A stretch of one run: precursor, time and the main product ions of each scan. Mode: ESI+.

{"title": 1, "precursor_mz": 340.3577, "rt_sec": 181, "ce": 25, "mass_to_charge": [81.773,97.482,110.560,141.991,190.030,260.696,340.357], "y": [4,5,3,3,2,3,100]}

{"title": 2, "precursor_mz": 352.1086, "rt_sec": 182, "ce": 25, "mass_to_charge": [102.128,288.259,303.723,312.376], "y": [100,4,4,4]}

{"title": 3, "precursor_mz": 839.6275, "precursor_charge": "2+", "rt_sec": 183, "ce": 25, "mass_to_charge": [87.045,97.483,99.081,108.086,115.076,117.092,157.123,175.133,233.175,291.214,575.562,601.066,758.811,1492.574], "y": [27,53,38,44,45,100,20,64,48,21,20,19,24,23]}

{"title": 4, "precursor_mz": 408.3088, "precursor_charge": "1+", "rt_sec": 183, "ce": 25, "mass_to_charge": [81.019,87.833,97.479,97.485,130.291,154.259,155.781,162.630,388.747], "y": [35,32,66,100,34,35,31,30,37]}

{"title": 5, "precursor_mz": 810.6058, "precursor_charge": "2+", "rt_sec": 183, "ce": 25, "mass_to_charge": [87.045,97.483,99.081,101.097,108.086,115.076,117.091,157.123,159.138,175.133,233.175,262.196,291.217,425.309], "y": [31,12,28,20,32,48,100,30,10,69,43,10,13,12]}

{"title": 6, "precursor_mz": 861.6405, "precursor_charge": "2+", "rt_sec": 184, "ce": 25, "mass_to_charge": [87.044,97.485,115.076,117.091,169.960,171.139,175.133,239.950,279.099,335.781,772.494,1182.707,1249.765,1422.841], "y": [38,29,65,100,28,29,35,33,35,31,38,34,38,42]}

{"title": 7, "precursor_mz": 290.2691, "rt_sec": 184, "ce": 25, "mass_to_charge": [79.968,90.977,122.082,189.143,214.768,242.248,282.892,290.268], "y": [6,11,9,6,7,15,8,100]}

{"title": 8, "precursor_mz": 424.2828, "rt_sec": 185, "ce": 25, "mass_to_charge": [89.060,96.993,220.936,283.232], "y": [74,100,99,70]}

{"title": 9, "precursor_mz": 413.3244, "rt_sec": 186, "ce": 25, "mass_to_charge": [97.484,144.786,413.323], "y": [6,3,100]}

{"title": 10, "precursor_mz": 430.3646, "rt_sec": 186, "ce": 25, "mass_to_charge": [97.480,166.260,181.186,220.343,229.644,257.203,387.996], "y": [100,61,52,57,69,56,75]}

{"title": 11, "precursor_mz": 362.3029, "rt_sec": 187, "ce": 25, "mass_to_charge": [90.815,97.483,127.325,129.479,135.204,197.072,314.276,362.303], "y": [3,4,3,3,4,3,3,100]}

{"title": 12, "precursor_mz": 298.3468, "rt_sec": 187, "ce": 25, "mass_to_charge": [85.102,298.347], "y": [72,100]}

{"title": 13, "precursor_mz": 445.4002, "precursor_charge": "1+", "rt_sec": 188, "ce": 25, "mass_to_charge": [97.480,97.485,139.575,186.584,262.442,332.829], "y": [69,100,48,49,49,54]}

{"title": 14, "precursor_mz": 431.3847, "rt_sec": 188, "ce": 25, "mass_to_charge": [97.481,102.490,137.673,404.481], "y": [100,42,38,45]}

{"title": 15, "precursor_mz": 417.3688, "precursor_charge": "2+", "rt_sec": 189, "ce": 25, "mass_to_charge": [97.484,119.086,120.089,138.539,144.118,149.738,207.010,213.979,275.751,294.429,341.266,361.077,400.173,780.245], "y": [100,74,62,47,49,46,54,48,49,47,49,56,55,52]}

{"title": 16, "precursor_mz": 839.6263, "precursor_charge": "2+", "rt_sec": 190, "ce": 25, "mass_to_charge": [87.045,97.066,97.482,99.081,101.097,108.086,115.076,117.091,157.123,159.138,175.133,233.176,291.216,1291.132], "y": [43,9,13,31,18,25,53,100,25,12,65,34,17,8]}

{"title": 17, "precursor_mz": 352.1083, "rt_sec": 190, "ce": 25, "mass_to_charge": [90.479,97.481,102.128,112.253,169.000,233.498,248.497], "y": [5,8,100,4,4,4,4]}

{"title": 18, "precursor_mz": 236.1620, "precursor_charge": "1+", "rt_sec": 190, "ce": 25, "mass_to_charge": [95.416,96.254,97.483,181.610,236.162], "y": [7,6,22,7,100]}

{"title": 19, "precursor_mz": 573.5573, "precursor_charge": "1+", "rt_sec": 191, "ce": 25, "mass_to_charge": [141.118,149.106,256.263,289.755,390.984,410.143,519.753], "y": [4,5,100,5,6,5,5]}

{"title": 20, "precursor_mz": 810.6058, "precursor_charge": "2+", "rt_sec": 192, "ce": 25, "mass_to_charge": [87.045,89.060,99.081,101.097,108.086,115.076,117.091,133.086,157.123,175.133,227.201,228.204,233.176,1549.664], "y": [36,17,16,15,38,47,83,26,28,66,100,22,26,13]}

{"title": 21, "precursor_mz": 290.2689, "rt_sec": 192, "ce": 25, "mass_to_charge": [122.081,143.978,150.175,242.248,265.281,290.268], "y": [10,6,5,14,6,100]}

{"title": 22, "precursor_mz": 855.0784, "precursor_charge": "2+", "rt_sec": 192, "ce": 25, "mass_to_charge": [87.044,89.060,97.482,106.162,133.086,152.371,184.073,189.502,227.201,228.204,296.465,380.596,856.765,1208.218], "y": [8,30,14,7,17,7,9,7,100,21,6,9,7,9]}

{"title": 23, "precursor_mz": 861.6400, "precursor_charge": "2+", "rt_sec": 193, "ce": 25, "mass_to_charge": [87.045,99.081,101.097,115.076,117.092,157.123,175.133,217.937,233.174,291.890,362.239,592.882,597.740,1263.886], "y": [60,50,28,56,100,38,90,25,32,25,30,29,28,31]}

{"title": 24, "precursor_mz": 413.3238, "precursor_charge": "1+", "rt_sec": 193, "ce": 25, "mass_to_charge": [413.324], "y": [100]}

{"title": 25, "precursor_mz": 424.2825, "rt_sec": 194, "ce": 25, "mass_to_charge": [84.343,95.680,96.993,97.482,106.169,145.316,191.419,220.935,288.920], "y": [29,36,36,100,33,33,35,42,32]}

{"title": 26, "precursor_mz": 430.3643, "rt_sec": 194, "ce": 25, "mass_to_charge": [83.894,92.905,174.149,297.277], "y": [33,32,100,44]}

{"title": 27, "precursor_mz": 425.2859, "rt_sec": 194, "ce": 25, "mass_to_charge": [88.113,90.977,220.935,271.008,272.729,288.922,315.139], "y": [100,60,87,31,36,42,27]}

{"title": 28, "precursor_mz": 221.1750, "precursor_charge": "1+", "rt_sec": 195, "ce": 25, "mass_to_charge": [81.019,90.977,94.027,203.143], "y": [9,100,8,6]}

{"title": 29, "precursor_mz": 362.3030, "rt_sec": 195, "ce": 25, "mass_to_charge": [82.346,97.480,108.076,113.784,119.667,178.761,326.525,362.303], "y": [7,21,8,8,9,8,9,100]}

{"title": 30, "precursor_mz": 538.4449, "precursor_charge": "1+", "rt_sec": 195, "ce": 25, "mass_to_charge": [152.938,215.814,299.059,351.321,377.339,417.371,437.283,491.444,538.444], "y": [5,4,4,18,15,13,4,45,100]}

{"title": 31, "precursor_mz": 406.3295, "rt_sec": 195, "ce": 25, "mass_to_charge": [84.985,104.076,145.842,360.324,406.329], "y": [7,7,9,85,100]}

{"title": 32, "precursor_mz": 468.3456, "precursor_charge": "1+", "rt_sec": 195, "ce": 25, "mass_to_charge": [88.376,97.479,97.484,115.434,128.679,184.309,259.781,305.503,437.672,442.658], "y": [39,61,100,41,48,43,40,46,47,49]}

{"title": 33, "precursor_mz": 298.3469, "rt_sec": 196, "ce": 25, "mass_to_charge": [79.561,97.480,97.794,120.210,244.213,293.538,298.346], "y": [71,100,94,79,94,84,91]}

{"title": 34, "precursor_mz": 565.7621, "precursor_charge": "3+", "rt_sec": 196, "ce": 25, "mass_to_charge": [97.481,110.382,117.091,124.417,127.283,169.750,226.500,241.406,579.527,579.608], "y": [84,56,85,51,48,62,50,55,81,100]}

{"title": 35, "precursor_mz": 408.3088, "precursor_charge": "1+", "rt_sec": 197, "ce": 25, "mass_to_charge": [97.484,127.722,141.070,231.354], "y": [100,37,30,37]}

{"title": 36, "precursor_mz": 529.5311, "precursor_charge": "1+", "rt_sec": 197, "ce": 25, "mass_to_charge": [104.107,184.073,228.232,256.264,483.973], "y": [7,11,3,100,2]}

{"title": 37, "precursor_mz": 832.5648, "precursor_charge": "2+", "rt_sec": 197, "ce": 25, "mass_to_charge": [89.060,89.193,97.485,133.086,147.147,155.061,177.113,184.074,227.201,330.847,412.888,437.780,476.157,1197.144], "y": [15,5,15,22,5,5,10,9,100,6,6,6,6,6]}

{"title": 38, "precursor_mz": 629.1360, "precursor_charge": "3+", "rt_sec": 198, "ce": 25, "mass_to_charge": [97.484,116.507,117.091,117.796,122.654,158.279,175.133,257.250,288.923,377.463,392.280,449.309,861.372,1724.383], "y": [50,43,79,39,43,42,58,40,100,40,47,40,44,58]}

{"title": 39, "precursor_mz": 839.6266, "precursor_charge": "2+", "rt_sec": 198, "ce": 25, "mass_to_charge": [87.045,97.482,99.081,101.097,108.086,115.076,117.091,157.123,166.128,175.133,233.175,262.195,291.216,349.257], "y": [36,13,27,29,16,57,100,30,9,57,33,10,13,8]}

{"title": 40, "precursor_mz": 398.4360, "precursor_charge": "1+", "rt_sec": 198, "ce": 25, "mass_to_charge": [230.248,398.436], "y": [1,100]}

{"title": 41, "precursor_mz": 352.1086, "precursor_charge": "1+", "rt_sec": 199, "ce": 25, "mass_to_charge": [95.886,102.128,123.949], "y": [3,100,3]}

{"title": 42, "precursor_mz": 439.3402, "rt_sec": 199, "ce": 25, "mass_to_charge": [88.113,101.910,102.128,227.806,439.339], "y": [29,6,96,5,100]}

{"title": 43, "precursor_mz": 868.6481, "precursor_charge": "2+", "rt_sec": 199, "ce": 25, "mass_to_charge": [87.045,90.976,97.484,99.081,101.097,115.076,117.091,157.122,166.128,175.133,233.175,1089.688,1117.357,1155.186], "y": [38,16,62,30,36,55,100,42,16,66,51,23,19,17]}

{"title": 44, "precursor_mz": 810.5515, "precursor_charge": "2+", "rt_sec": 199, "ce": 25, "mass_to_charge": [89.060,97.485,109.326,131.071,133.086,163.996,227.201,228.204,290.558,296.222,453.437,523.924,824.317,1069.190], "y": [18,14,6,6,13,7,100,11,7,8,6,7,7,7]}

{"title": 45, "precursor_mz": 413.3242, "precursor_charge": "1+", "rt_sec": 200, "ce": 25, "mass_to_charge": [211.033,255.292,296.112,306.825,413.323], "y": [4,3,3,4,100]}

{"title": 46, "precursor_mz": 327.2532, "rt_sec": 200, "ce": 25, "mass_to_charge": [81.071,95.086,127.112,133.086,135.831,327.252], "y": [42,40,62,69,40,100]}

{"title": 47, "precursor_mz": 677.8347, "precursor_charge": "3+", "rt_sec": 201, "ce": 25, "mass_to_charge": [97.483,104.080,115.076,117.091,133.086,140.942,175.133,184.074,233.174,295.852,506.241,585.213,1080.558,1844.229], "y": [100,25,36,82,37,26,69,84,34,25,27,34,29,33]}

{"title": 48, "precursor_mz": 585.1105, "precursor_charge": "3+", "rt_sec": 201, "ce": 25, "mass_to_charge": [97.481,106.866,117.092,139.878,175.133,230.767,293.805,314.264], "y": [100,20,36,26,31,30,25,24]}

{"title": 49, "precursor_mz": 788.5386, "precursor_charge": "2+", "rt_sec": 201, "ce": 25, "mass_to_charge": [81.853,89.060,95.086,118.839,133.086,207.213,227.200,312.539,579.519,579.613,889.447,1055.764,1074.418,1410.092], "y": [6,20,8,6,25,7,100,6,15,17,7,7,8,8]}

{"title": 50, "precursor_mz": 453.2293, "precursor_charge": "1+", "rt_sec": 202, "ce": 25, "mass_to_charge": [80.060,102.082,102.128,104.070,194.827,227.096,316.870,443.664], "y": [2,2,100,2,2,2,6,3]}

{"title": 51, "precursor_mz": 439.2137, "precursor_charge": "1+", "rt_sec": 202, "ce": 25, "mass_to_charge": [88.113,102.128,121.900,126.946], "y": [37,100,6,6]}

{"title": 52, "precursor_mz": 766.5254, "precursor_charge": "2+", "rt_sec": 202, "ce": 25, "mass_to_charge": [89.060,97.481,102.661,116.458,117.311,133.086,143.675,165.143,227.201,380.832,724.934], "y": [13,15,9,10,9,21,10,10,100,11,12]}

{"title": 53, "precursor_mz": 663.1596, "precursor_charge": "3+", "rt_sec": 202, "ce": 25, "mass_to_charge": [97.481,117.092,175.133,381.251,455.060,468.594,495.264,515.956,551.327,607.394,616.943,1333.443,1383.545,1984.727], "y": [60,64,43,32,28,35,89,33,100,81,26,32,27,29]}

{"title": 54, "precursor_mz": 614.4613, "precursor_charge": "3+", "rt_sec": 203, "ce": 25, "mass_to_charge": [78.043,89.060,97.484,117.092,133.087,160.368,297.141,374.149,579.504,579.589,645.966,662.395,929.640,980.863], "y": [54,72,66,54,65,46,46,50,89,100,53,49,60,59]}

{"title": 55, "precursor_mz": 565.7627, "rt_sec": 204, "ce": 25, "mass_to_charge": [97.481,110.886,117.092,122.298,125.581,178.259], "y": [100,61,69,53,56,55]}

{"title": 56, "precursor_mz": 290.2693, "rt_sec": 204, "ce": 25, "mass_to_charge": [145.916,210.827,242.056,242.249,274.081,290.268], "y": [6,6,6,12,6,100]}

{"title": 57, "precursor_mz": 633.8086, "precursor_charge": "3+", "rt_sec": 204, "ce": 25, "mass_to_charge": [97.480,97.485,117.092,196.734,564.430,743.989], "y": [100,52,99,51,58,56]}

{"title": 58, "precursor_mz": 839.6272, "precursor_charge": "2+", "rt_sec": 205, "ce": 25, "mass_to_charge": [87.045,97.485,99.081,101.097,108.086,115.076,117.091,157.122,175.133,215.164,233.175,291.218,977.131,1468.521], "y": [28,9,32,18,29,56,100,25,62,11,46,16,8,8]}

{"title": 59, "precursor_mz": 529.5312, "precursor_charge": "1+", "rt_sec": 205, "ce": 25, "mass_to_charge": [104.107,184.074,228.233,256.263,284.295,299.812,306.295,325.239], "y": [14,17,5,100,6,5,4,4]}

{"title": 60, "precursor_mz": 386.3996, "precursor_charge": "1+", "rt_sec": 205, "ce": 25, "mass_to_charge": [282.994,316.658,386.399], "y": [4,4,100]}

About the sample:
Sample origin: Homo sapiens
Mass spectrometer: Thermo Q Exactive Orbitrap
Sample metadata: blank injection
Genotype: control shRNA (shNC)
Medium: DMEM with 10% fetal bovine serum
Extract: methanol-chloroform lipid extraction
Strain: RCC4
Method: positive ion mode
Material: renal cancer cells
Dataset: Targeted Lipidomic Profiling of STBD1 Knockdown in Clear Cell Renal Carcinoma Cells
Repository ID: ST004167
